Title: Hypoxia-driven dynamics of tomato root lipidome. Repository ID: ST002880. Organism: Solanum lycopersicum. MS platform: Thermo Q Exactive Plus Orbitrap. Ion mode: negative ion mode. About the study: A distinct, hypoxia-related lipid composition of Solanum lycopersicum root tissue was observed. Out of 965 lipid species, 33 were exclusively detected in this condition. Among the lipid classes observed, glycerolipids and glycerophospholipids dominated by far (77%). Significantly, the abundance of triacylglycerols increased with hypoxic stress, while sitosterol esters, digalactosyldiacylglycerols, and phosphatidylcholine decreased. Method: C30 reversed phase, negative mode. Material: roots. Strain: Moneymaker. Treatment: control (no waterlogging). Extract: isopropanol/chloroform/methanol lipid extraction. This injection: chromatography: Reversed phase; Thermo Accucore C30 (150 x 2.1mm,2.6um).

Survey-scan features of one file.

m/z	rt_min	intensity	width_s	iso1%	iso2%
718.4305	3.26	1.3e5	17	-	-
144.9167	3.26	1.2e5	19	-	-
115.9151	3.26	1.1e5	14	-	-
148.9379	3.26	9.4e4	21	-	-
556.3526	3.26	7.4e4	13	-	-
131.9144	3.28	4.2e5	20	-	-
115.8800	3.29	8.2e4	12	-	-
181.8886	3.29	6.8e4	35	-	-
371.8859	3.30	9.1e4	64	-	-
115.9599	3.32	1.0e5	4	-	-
122.0234	3.33	9.8e4	44	-	-
113.0230	3.33	8.4e4	13	-	-
144.9165	3.36	1.1e5	19	-	-
115.9152	3.36	1.1e5	18	-	-
144.8671	3.37	7.2e4	4	-	-
115.9590	3.37	9.3e4	7	-	-
100.9245	3.40	4.7e5	6	-	-
134.8934	3.41	6.0e5	9	-	-
114.9327	3.47	3.9e5	22	-	-
144.9168	3.47	1.2e5	18	-	-
148.9379	3.47	1.0e5	23	-	-
144.9296	3.47	8.3e4	10	-	-
115.9154	3.49	1.0e5	18	-	-
144.9173	3.49	1.0e5	5	-	-
144.9781	3.49	9.9e4	17	-	-
115.8800	3.49	8.2e4	5	-	-
100.9245	3.53	4.9e5	10	-	-
131.9144	3.53	4.3e5	11	-	-
117.9177	3.55	4.3e5	4	-	-
187.0968	3.55	2.5e5	39	10	-
131.0338	3.55	2.2e5	3	-	-
117.0179	3.55	2.0e5	3	-	-
173.0810	3.55	1.6e5	26	-	-
128.0340	3.55	1.3e5	4	-	-
159.0652	3.55	1.2e5	4	-	-
116.0340	3.55	7.5e4	4	-	-
131.0700	3.57	7.0e4	68	-	-
117.9177	3.62	4.5e5	3	-	-
144.9164	3.62	1.3e5	14	-	-
146.9376	3.62	8.4e4	14	-	-
100.9245	3.65	4.3e5	6	-	-
835.4337	3.65	1.4e5	15	45	14
115.9150	3.65	1.0e5	8	-	-
101.9400	3.71	2.9e5	6	-	-
130.9277	3.71	2.5e5	29	-	-
146.9376	3.71	9.3e4	20	-	-
115.9153	3.72	1.0e5	15	-	-
131.9144	3.76	4.0e5	8	-	-
279.0722	3.77	6.9e4	37	-	-
134.8934	3.78	5.9e5	7	-	-
115.9603	3.79	1.0e5	9	-	-
144.9795	3.79	9.6e4	8	-	-
100.9245	3.80	4.8e5	6	-	-
117.9177	3.80	4.4e5	10	-	-
148.9379	3.80	9.8e4	6	-	-
115.8796	3.81	1.0e5	15	-	-
144.8667	3.81	9.1e4	9	-	-
422.1404	3.85	1.3e5	15	-	-
115.9592	3.86	1.0e5	6	12	-
113.0230	3.86	1.0e5	13	-	-
134.8934	3.87	5.7e5	9	-	-
271.2280	3.87	4.4e5	14	17	-
100.9245	3.87	4.3e5	4	-	-
101.9323	3.89	3.4e5	6	-	-
193.9309	3.90	8.2e4	4	-	-
100.9245	3.91	4.4e5	4	-	-
144.8652	3.91	9.9e4	12	-	-
115.9153	3.94	1.1e5	20	-	-
115.8786	3.94	1.1e5	11	-	-
134.8934	3.96	5.5e5	7	-	-
118.9314	3.96	7.4e4	25	-	-
131.9144	3.97	4.0e5	12	-	-
115.9606	3.97	8.1e4	4	-	-
144.9800	3.97	7.1e4	4	-	-
144.9164	3.99	1.1e5	20	-	-
117.9177	4.00	4.4e5	8	-	-
737.3969	4.01	1.2e5	13	-	-
101.9323	4.05	3.7e5	19	-	-
144.9167	4.05	1.2e5	12	-	-
115.9153	4.05	1.1e5	8	-	-
144.9779	4.05	9.5e4	15	-	-
146.9376	4.05	7.4e4	39	-	-
130.9277	4.06	2.5e5	28	-	-
134.8934	4.07	6.0e5	7	-	-
100.9245	4.07	4.3e5	5	-	-
101.9400	4.07	2.9e5	18	-	-
115.8799	4.07	9.8e4	4	-	-
144.8672	4.07	8.8e4	4	-	-
115.9603	4.08	8.6e4	2	-	-
131.9144	4.09	3.7e5	9	-	-
372.1246	4.12	2.4e5	24	21	-
115.9153	4.14	1.0e5	13	-	-
327.1270	4.15	1.1e5	10	-	-
144.9164	4.18	9.7e4	10	-	-
144.8671	4.18	8.0e4	3	-	-
115.9595	4.21	9.4e4	17	-	-
130.9277	4.26	2.2e5	2	-	-
144.9789	4.26	8.7e4	10	-	-
115.9154	4.27	1.1e5	10	-	-
100.9245	4.29	4.4e5	12	-	-
117.9177	4.30	4.4e5	12	-	-
101.9400	4.30	2.8e5	36	-	-
568.3622	4.30	1.2e5	12	28	-
144.9166	4.30	1.1e5	14	-	-
115.8795	4.31	1.1e5	5	-	-
113.0228	4.34	7.8e4	4	-	-
115.8787	4.38	9.5e4	5	-	-
144.8654	4.38	9.2e4	9	-	-
116.9237	4.38	6.9e4	18	-	-
100.9245	4.39	3.9e5	5	-	-
115.9151	4.41	1.0e5	12	-	-
134.8934	4.44	5.5e5	4	-	-
193.9308	4.45	7.3e4	57	-	-
115.8798	4.48	1.1e5	9	-	-
100.9245	4.50	4.0e5	2	-	-
115.9155	4.50	1.0e5	15	-	-
480.3096	4.53	1.6e5	13	-	-
285.2436	4.53	9.1e4	10	21	-
128.9272	4.53	7.4e4	47	-	-
144.9165	4.54	1.2e5	14	-	-
134.8934	4.55	5.5e5	9	-	-
130.9277	4.55	2.4e5	21	-	-
115.9150	4.57	1.2e5	16	-	-
144.9165	4.58	1.2e5	9	-	-
144.9775	4.58	9.2e4	9	-	-
115.8784	4.59	1.0e5	9	-	-
144.8650	4.60	1.0e5	11	-	-
398.1404	4.64	6.5e4	24	42	-
146.9222	4.66	2.1e5	31	-	-
115.9592	4.66	1.2e5	5	-	-
100.9245	4.67	4.6e5	8	-	-
114.9327	4.67	4.1e5	39	-	-
112.9446	4.67	7.2e4	2	-	-
130.9277	4.68	2.8e5	4	-	-
134.9206	4.68	1.6e5	42	-	-
144.9164	4.68	1.1e5	11	-	-
779.4074	4.68	9.9e4	11	-	-
112.9803	4.68	8.1e4	6	-	-
112.9808	4.68	7.9e4	3	-	-
115.9603	4.70	1.1e5	14	-	-
115.9592	4.73	1.0e5	5	-	-
115.8785	4.74	1.1e5	3	-	-
112.9448	4.74	7.5e4	4	-	-
100.9245	4.76	4.4e5	6	-	-
117.9177	4.77	5.1e5	19	-	-
131.9144	4.78	4.0e5	45	-	-
101.9400	4.78	2.8e5	15	-	-
115.9151	4.80	1.2e5	9	-	-
144.9169	4.80	1.1e5	12	-	-
119.9230	4.80	1.1e5	179	-	-
112.9800	4.80	9.0e4	9	-	-
112.9462	4.80	7.9e4	15	-	-
144.9800	4.80	7.7e4	4	-	-
113.0238	4.80	6.5e4	3	-	-
115.8790	4.80	1.2e5	8	-	-
144.8653	4.80	9.4e4	5	-	-
134.8937	4.83	4.3e5	2	-	-
115.9594	4.84	1.3e5	14	-	-
113.0228	4.84	1.2e5	5	-	-
144.9783	4.84	1.1e5	5	-	-
118.9314	4.84	8.3e4	120	-	-
117.9177	4.85	5.2e5	12	-	-
114.9327	4.85	4.2e5	72	-	-
386.1404	4.85	1.7e5	9	-	-
134.9206	4.85	1.6e5	17	-	-
117.9238	4.85	1.5e5	126	-	-
102.9305	4.85	1.3e5	25	-	-
144.9167	4.85	1.1e5	12	-	-
135.8936	4.85	7.9e4	120	-	-
341.1426	4.85	7.5e4	9	-	-
101.9323	4.86	4.6e5	78	-	-
130.9277	4.86	3.0e5	20	-	-
115.9152	4.86	1.4e5	7	-	-
158.9092	4.86	6.6e4	16	-	-
112.9803	4.87	1.1e5	17	-	-
158.9675	4.87	7.8e4	12	-	-
134.8934	4.88	5.2e5	4	-	-
112.9875	4.89	7.4e4	14	-	-
349.2419	4.90	8.5e4	12	28	-
279.2330	4.91	7.7e4	11	-	-
380.1622	4.91	7.2e4	12	-	-
115.8798	4.92	1.1e5	10	-	-
134.9264	4.92	7.5e4	66	-	-
226.9780	4.93	3.7e5	23	5	-
112.9447	4.93	9.7e4	8	-	-
148.9379	4.93	9.1e4	19	-	-
379.1582	4.96	3.2e5	11	18	-
115.9604	4.97	9.8e4	4	-	-
144.9795	4.97	9.2e4	8	-	-
115.9150	4.98	1.1e5	6	-	-
144.9165	4.98	1.0e5	12	-	-
538.1331	4.98	8.7e4	22	-	-
144.8673	4.98	7.5e4	13	-	-
100.9245	5.02	4.2e5	4	-	-
135.8936	5.02	1.0e5	56	-	-
131.9144	5.05	4.1e5	8	-	-
115.8785	5.08	1.1e5	12	-	-
144.8652	5.08	9.4e4	15	-	-
100.9245	5.08	4.1e5	2	-	-
131.9143	5.14	3.7e5	3	-	-
